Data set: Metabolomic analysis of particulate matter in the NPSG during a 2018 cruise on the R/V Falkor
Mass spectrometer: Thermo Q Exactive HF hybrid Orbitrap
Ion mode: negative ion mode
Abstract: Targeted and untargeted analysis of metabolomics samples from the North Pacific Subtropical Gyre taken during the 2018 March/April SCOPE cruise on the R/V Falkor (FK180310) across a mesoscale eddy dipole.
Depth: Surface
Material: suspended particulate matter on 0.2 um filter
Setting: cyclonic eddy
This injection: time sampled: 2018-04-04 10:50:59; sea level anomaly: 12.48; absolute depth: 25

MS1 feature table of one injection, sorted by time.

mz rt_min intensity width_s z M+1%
115.039 3.91 3.5e5 90 - -
200.173 3.91 1.7e5 107 - -
110.035 3.93 2.0e5 7 - -
138.066 3.93 1.6e5 6 - -
61.006 3.93 1.2e5 6 - -
61.004 3.95 1.8e5 6 - -
150.055 3.95 1.2e5 13 - -
403.197 3.95 9.5e4 16 - -
73.028 3.96 4.1e5 214 - -
65.013 3.96 3.3e5 6 - -
61.027 3.96 2.6e5 44 - -
74.024 3.96 1.7e5 13 - -
405.213 3.96 1.5e5 49 - -
191.092 3.96 1.4e5 16 - -
287.150 3.96 8.5e4 6 - -
93.000 3.98 3.3e5 13 - -
68.013 3.98 2.7e5 11 - -
215.165 3.98 1.6e5 40 - -
247.082 3.98 1.3e5 37 - -
161.045 3.98 1.0e5 6 - -
61.009 3.99 2.0e5 10 - -
124.998 3.99 1.5e5 116 - -
122.060 3.99 1.2e5 15 - -
127.075 3.99 1.1e5 23 - -
389.182 4.01 1.3e5 16 - -
158.007 4.01 1.3e5 35 - -
349.150 4.01 1.1e5 13 - -
185.118 4.01 8.9e4 5 - -
157.015 4.02 2.1e5 72 - -
277.166 4.02 1.6e5 40 - -
255.124 4.02 1.2e5 14 - -
60.957 4.04 3.3e5 87 - -
180.093 4.04 2.2e5 17 - -
293.124 4.04 1.1e5 15 - -
215.129 4.04 1.1e5 8 - -
357.192 4.04 1.1e5 24 - -
85.998 4.07 1.0e5 8 - -
205.159 4.08 1.2e5 20 - -
137.060 4.08 1.0e5 9 - -
96.008 4.08 7.8e4 6 - -
185.045 4.10 9.2e4 5 - -
227.092 4.11 1.8e5 18 - -
60.016 4.11 1.4e5 14 - -
96.976 4.13 3.9e5 19 - -
60.978 4.13 1.4e5 13 - -
125.060 4.13 1.3e5 32 - -
61.036 4.14 2.3e5 60 - -
261.098 4.14 1.8e5 37 - -
285.135 4.14 1.7e5 34 - -
137.940 4.14 1.6e5 19 - -
225.113 4.14 1.1e5 10 - -
255.087 4.14 9.8e4 10 - -
359.171 4.16 1.2e5 12 - -
145.086 4.16 8.4e4 5 - -
80.964 4.17 5.1e5 24 - -
105.935 4.17 1.1e5 9 - -
260.122 4.19 1.4e5 24 - -
287.150 4.19 9.1e4 7 - -
189.113 4.20 1.1e5 14 - -
227.362 4.22 2.1e5 38 - -
290.133 4.22 1.4e5 42 - -
100.039 4.22 1.2e5 13 - -
257.939 4.23 1.6e5 7 - -
199.134 4.23 1.6e5 38 - -
319.176 4.23 9.0e4 5 - -
60.869 4.25 4.8e5 7 - -
239.140 4.25 1.4e5 36 - -
161.045 4.25 1.3e5 12 - -
178.080 4.25 1.1e5 8 - -
66.009 4.27 2.1e5 7 - -
111.044 4.27 1.8e5 10 - -
345.156 4.27 1.7e5 25 - -
121.065 4.27 1.2e5 12 - -
199.061 4.27 1.1e5 7 - -
91.029 4.28 6.3e5 5 - -
82.040 4.28 5.1e5 10 - -
82.029 4.28 4.6e5 5 - -
131.035 4.28 3.8e5 6 - -
134.035 4.28 3.5e5 5 - -
92.024 4.28 3.5e5 5 - -
105.045 4.28 2.9e5 11 - -
186.078 4.28 2.8e5 9 - -
319.140 4.28 2.0e5 25 - -
111.019 4.28 1.8e5 33 - -
301.166 4.28 1.7e5 45 - -
95.024 4.28 1.7e5 10 - -
373.187 4.28 1.6e5 25 - -
164.071 4.28 1.6e5 18 - -
162.066 4.28 1.5e5 6 - -
61.006 4.28 1.4e5 7 - -
99.019 4.28 1.2e5 4 - -
198.078 4.28 1.2e5 8 - -
389.182 4.28 1.2e5 13 - -
403.197 4.28 1.2e5 9 - -
108.056 4.28 1.1e5 8 - -
134.071 4.28 1.1e5 5 - -
393.214 4.28 1.1e5 5 - -
93.008 4.28 9.5e4 10 - -
371.171 4.28 9.4e4 10 - -
235.119 4.30 3.8e5 44 - -
245.139 4.30 1.7e5 34 - -
329.161 4.30 1.7e5 40 - -
61.005 4.30 1.5e5 15 - -
203.056 4.30 1.4e5 29 - -
291.145 4.31 4.1e5 113 - -
287.150 4.31 1.1e5 8 - -
60.957 4.33 2.3e5 9 - -
471.944 4.34 2.6e5 6 - -
301.129 4.34 1.7e5 105 - -
169.086 4.34 1.6e5 5 - -
229.072 4.34 1.2e5 20 - -
137.035 4.36 1.2e5 13 - -
246.930 4.36 9.5e4 8 - -
78.918 4.39 1.6e5 26 - -
137.940 4.39 1.1e5 21 - -
143.034 4.39 7.7e4 13 - -
231.124 4.40 1.6e5 20 - -
293.125 4.42 1.5e5 19 - -
349.187 4.42 1.2e5 30 - -
349.150 4.42 1.1e5 9 - -
166.050 4.42 1.0e5 35 - -
225.113 4.42 8.8e4 5 - -
154.086 4.43 1.1e5 15 - -
373.187 4.45 1.2e5 20 - -
96.008 4.45 1.2e5 16 - -
131.035 4.46 3.2e5 5 - -
118.040 4.46 2.8e5 29 - -
227.363 4.46 2.0e5 22 - -
96.984 4.46 1.3e5 7 - -
96.969 4.46 9.7e4 10 - -
61.009 4.48 1.9e5 39 - -
359.171 4.49 1.5e5 15 - -
148.961 4.49 1.2e5 12 - -
122.060 4.49 1.2e5 5 - -
68.013 4.51 5.0e5 5 - -
172.007 4.51 3.0e5 15 - -
100.984 4.51 2.6e5 91 - -
110.035 4.51 2.3e5 19 - -
124.051 4.51 1.8e5 19 - -
191.092 4.51 1.8e5 6 - -
325.185 4.51 1.2e5 45 - -
260.122 4.51 1.1e5 15 - -
77.968 4.51 9.4e4 12 - -
339.904 4.52 6.5e5 193 - -
60.974 4.52 1.8e5 10 - -
169.086 4.52 1.4e5 49 - -
389.182 4.52 1.2e5 25 - -
61.017 4.54 5.8e5 6 - -
125.899 4.54 8.0e4 10 - -
169.050 4.54 7.9e4 10 - -
63.999 4.55 1.3e5 7 - -
121.065 4.55 9.8e4 5 - -
301.166 4.57 1.5e5 15 - -
319.140 4.57 1.4e5 20 - -
299.114 4.57 1.1e5 13 - -
65.013 4.58 5.2e5 4 - -
82.040 4.58 4.9e5 4 - -
68.013 4.58 3.9e5 4 - -
92.024 4.58 3.4e5 8 - -
131.035 4.58 3.0e5 5 - -
99.019 4.58 1.8e5 24 - -
60.979 4.58 1.7e5 72 - -
72.992 4.58 1.4e5 12 - -
101.034 4.60 2.0e5 30 - -
261.135 4.60 1.6e5 61 - -
365.182 4.61 1.3e5 33 - -
205.159 4.61 1.1e5 5 - -
257.939 4.61 9.5e4 5 - -
336.328 4.63 1.3e5 6 - -
146.965 4.64 4.0e5 13 - -
471.944 4.64 1.3e5 10 - -
61.010 4.66 2.0e5 10 - -
185.118 4.66 1.3e5 8 - -
287.114 4.66 1.1e5 5 - -
139.075 4.66 8.0e4 9 - -
63.991 4.69 1.9e5 10 - -
235.954 4.69 1.7e5 31 - -
331.140 4.69 1.4e5 5 - -
61.027 4.71 2.7e5 37 - -
60.957 4.71 2.1e5 27 - -
125.060 4.71 1.1e5 26 - -
127.075 4.71 1.0e5 11 - -
60.870 4.72 5.3e5 12 - -
96.008 4.72 1.3e5 7 - -
91.029 4.74 6.3e5 14 - -
68.013 4.74 4.0e5 9 - -
82.029 4.74 3.6e5 13 - -
65.997 4.74 3.3e5 36 - -
163.062 4.74 2.1e5 6 - -
133.051 4.74 1.8e5 12 - -
186.078 4.74 1.8e5 5 - -
100.039 4.74 1.4e5 23 - -
150.055 4.74 1.1e5 18 - -
393.213 4.74 1.1e5 14 - -
154.086 4.74 9.9e4 12 - -
225.113 4.75 1.2e5 19 - -
60.974 4.77 1.4e5 11 - -
257.939 4.77 1.2e5 25 - -
72.008 4.80 9.2e4 10 - -
261.098 4.81 1.3e5 16 - -
143.070 4.84 3.5e5 29 - -
117.055 4.84 1.8e5 113 - -
135.030 4.84 1.0e5 12 - -
299.150 4.86 1.4e5 63 - -
349.187 4.86 1.2e5 9 - -
64.000 4.86 1.2e5 8 - -
283.119 4.86 9.9e4 6 - -
167.071 4.86 8.5e4 16 - -
249.098 4.87 1.3e5 7 - -
336.328 4.87 1.2e5 10 - -
111.044 4.87 1.2e5 32 - -
105.959 4.90 4.9e5 235 - -
127.075 4.90 1.3e5 28 - -
293.125 4.90 1.1e5 7 - -
60.870 4.92 6.3e5 5 - -
227.360 4.92 1.9e5 48 - -
185.118 4.92 1.7e5 18 - -
125.035 4.93 1.5e5 10 - -
189.113 4.95 1.2e5 51 - -
138.066 4.95 1.0e5 14 - -
315.182 4.95 1.0e5 12 - -
100.039 4.96 1.2e5 5 - -
96.969 4.96 1.0e5 11 - -
60.967 4.98 5.4e5 11 - -
60.016 4.98 1.6e5 14 - -
96.008 4.98 1.3e5 16 - -
203.056 4.98 1.2e5 15 - -
287.150 4.98 8.5e4 6 - -
227.092 4.99 1.8e5 13 - -
231.124 4.99 1.1e5 14 - -
134.960 5.01 2.2e5 18 - -
77.968 5.01 9.6e4 7 - -
199.061 5.01 8.5e4 13 - -
60.869 5.02 5.6e5 5 - -
130.040 5.05 2.1e5 15 - -
118.040 5.05 1.9e5 11 - -
293.161 5.05 1.2e5 21 - -
122.060 5.07 8.6e4 8 - -
61.009 5.08 1.3e5 15 - -
78.918 5.08 1.1e5 6 - -
227.362 5.10 1.8e5 13 - -
389.182 5.10 1.3e5 15 - -
61.037 5.11 1.2e5 5 - -
287.150 5.11 1.1e5 7 - -
96.984 5.11 9.9e4 9 - -
393.214 5.11 8.5e4 11 - -
61.004 5.13 2.6e5 20 - -
260.122 5.13 1.3e5 20 - -
172.976 5.13 1.2e5 14 - -
79.956 5.13 1.1e5 5 - -
313.130 5.13 8.2e4 12 - -
60.974 5.14 1.8e5 23 - -
61.010 5.14 1.5e5 21 - -
60.870 5.16 5.5e5 7 - -
96.969 5.16 9.0e4 6 - -
120.056 5.17 4.6e5 4 - -
121.051 5.17 3.3e5 4 - -
130.040 5.17 2.8e5 4 - -
133.051 5.17 2.7e5 9 - -
199.134 5.17 1.9e5 20 - -
299.114 5.17 1.4e5 34 - -
407.193 5.17 7.7e4 8 - -
92.024 5.19 4.2e5 6 - -
105.045 5.19 3.4e5 6 - -
150.066 5.19 2.7e5 10 - -
162.066 5.19 2.4e5 7 - -
163.062 5.19 2.1e5 9 - -
124.051 5.19 2.1e5 7 - -
138.066 5.19 2.0e5 27 - -
122.035 5.19 1.8e5 9 - -
301.166 5.19 1.7e5 30 - -
471.943 5.19 1.5e5 9 - -
158.007 5.19 1.0e5 11 - -
403.198 5.20 1.2e5 11 - -
389.218 5.20 9.4e4 11 - -
243.160 5.20 8.4e4 8 - -
154.086 5.20 8.0e4 9 - -
130.086 5.22 1.5e5 35 - -
305.161 5.22 8.7e4 10 - -
99.019 5.23 1.7e5 24 - -
331.140 5.23 1.5e5 105 - -
198.078 5.23 1.2e5 8 - -
111.019 5.23 1.2e5 12 - -
562.875 5.23 1.1e5 18 - -
361.188 5.23 1.0e5 9 - -
99.044 5.25 3.8e5 310 - -
319.140 5.25 1.7e5 9 - -
449.240 5.25 1.3e5 25 - -
77.968 5.25 8.5e4 5 - -
61.017 5.27 6.3e5 5 - -
60.967 5.27 5.6e5 13 - -
239.140 5.27 1.5e5 62 - -
156.942 5.27 1.1e5 9 - -
216.095 5.27 9.1e4 7 - -
345.156 5.28 1.8e5 64 - -
139.076 5.28 8.5e4 15 - -
169.050 5.29 1.1e5 15 - -
167.071 5.29 9.1e4 8 - -
121.065 5.32 9.5e4 5 - -
361.187 5.32 7.2e4 4 - -
227.201 5.34 1.4e5 26 - -
231.124 5.34 1.3e5 64 - -
261.135 5.34 1.3e5 18 - -
137.940 5.34 1.2e5 63 - -
158.007 5.34 1.0e5 8 - -
105.935 5.34 7.4e4 13 - -
60.869 5.36 6.4e5 23 - -
82.040 5.37 4.9e5 9 - -
82.029 5.37 4.9e5 9 - -
65.013 5.37 4.7e5 15 - -
65.997 5.37 4.1e5 11 - -
68.013 5.37 3.9e5 9 - -
148.051 5.37 3.9e5 11 - -
92.024 5.37 3.4e5 11 - -
61.027 5.37 2.9e5 27 - -
124.051 5.37 2.7e5 6 - -
110.035 5.37 2.2e5 14 - -
299.150 5.37 1.2e5 4 - -
150.055 5.37 1.2e5 47 - -
100.039 5.37 1.2e5 14 - -
162.067 5.37 1.1e5 8 - -
197.082 5.37 9.4e4 8 - -
146.035 5.37 7.7e4 8 - -
153.055 5.37 7.6e4 12 - -
131.035 5.39 2.8e5 26 - -
107.043 5.39 2.6e5 16 - -
319.140 5.39 1.2e5 9 - -
213.113 5.39 8.7e4 7 - -
290.133 5.40 1.3e5 29 - -
189.113 5.40 1.2e5 13 - -
111.055 5.42 1.9e5 13 - -
61.004 5.42 1.7e5 16 - -
325.185 5.42 1.3e5 28 - -
74.024 5.42 1.2e5 15 - -
471.944 5.42 1.2e5 6 - -
125.899 5.42 1.1e5 29 - -
389.218 5.42 1.1e5 6 - -
116.024 5.42 7.7e4 6 - -
60.974 5.43 2.1e5 33 - -
95.024 5.43 1.8e5 25 - -
146.071 5.43 1.5e5 15 - -
299.114 5.43 1.4e5 32 - -
96.008 5.43 1.2e5 18 - -
190.073 5.43 1.1e5 6 - -
259.083 5.45 1.2e5 24 - -
140.985 5.45 1.1e5 10 - -
313.129 5.45 1.0e5 16 - -
84.008 5.46 2.1e5 63 - -
111.019 5.46 1.1e5 15 - -
243.160 5.46 8.1e4 5 - -
186.078 5.48 1.8e5 26 - -
365.182 5.48 1.3e5 17 - -
154.086 5.48 7.9e4 14 - -
130.040 5.49 4.3e5 8 - -
118.040 5.49 3.7e5 4 - -
315.145 5.49 2.6e5 80 - -
303.145 5.49 2.1e5 45 - -
183.066 5.49 9.6e4 15 - -
113.023 5.49 7.8e4 10 - -
61.017 5.51 6.0e5 4 - -
336.328 5.51 1.6e5 71 - -
293.161 5.51 1.5e5 41 - -
285.135 5.51 1.4e5 45 - -
60.957 5.54 3.2e5 17 - -
61.009 5.54 1.6e5 22 - -
96.008 5.54 8.5e4 7 - -
349.187 5.55 1.3e5 48 - -
447.224 5.55 9.0e4 8 - -
255.124 5.55 7.6e4 13 - -
61.027 5.57 2.6e5 28 - -
283.119 5.58 1.5e5 52 - -
78.918 5.60 1.1e5 12 - -
205.160 5.60 1.1e5 15 - -
183.102 5.60 1.0e5 26 - -
335.172 5.62 3.3e5 105 - -
260.122 5.62 1.5e5 77 - -
99.019 5.62 1.1e5 6 - -
274.138 5.62 8.9e4 12 - -
290.133 5.63 1.4e5 45 - -
185.045 5.63 1.2e5 14 - -
100.039 5.63 1.0e5 10 - -
319.177 5.65 8.1e4 14 - -
283.156 5.65 7.1e4 6 - -
178.072 5.66 2.7e5 21 - -
219.087 5.67 5.5e5 143 - -
147.066 5.67 1.9e5 37 - -
102.055 5.67 1.0e5 8 - -
156.942 5.67 7.2e4 7 - -
405.213 5.69 1.6e5 40 - -
293.125 5.69 1.5e5 19 - -
433.245 5.69 1.1e5 16 - -
121.065 5.69 9.9e4 23 - -
105.935 5.69 9.4e4 24 - -
447.224 5.69 9.3e4 11 - -
177.076 5.71 5.3e5 75 - -
299.150 5.71 1.7e5 48 - -
277.166 5.71 1.7e5 57 - -
169.086 5.71 1.5e5 63 - -
225.113 5.71 1.1e5 11 - -
334.159 5.71 1.1e5 11 - -
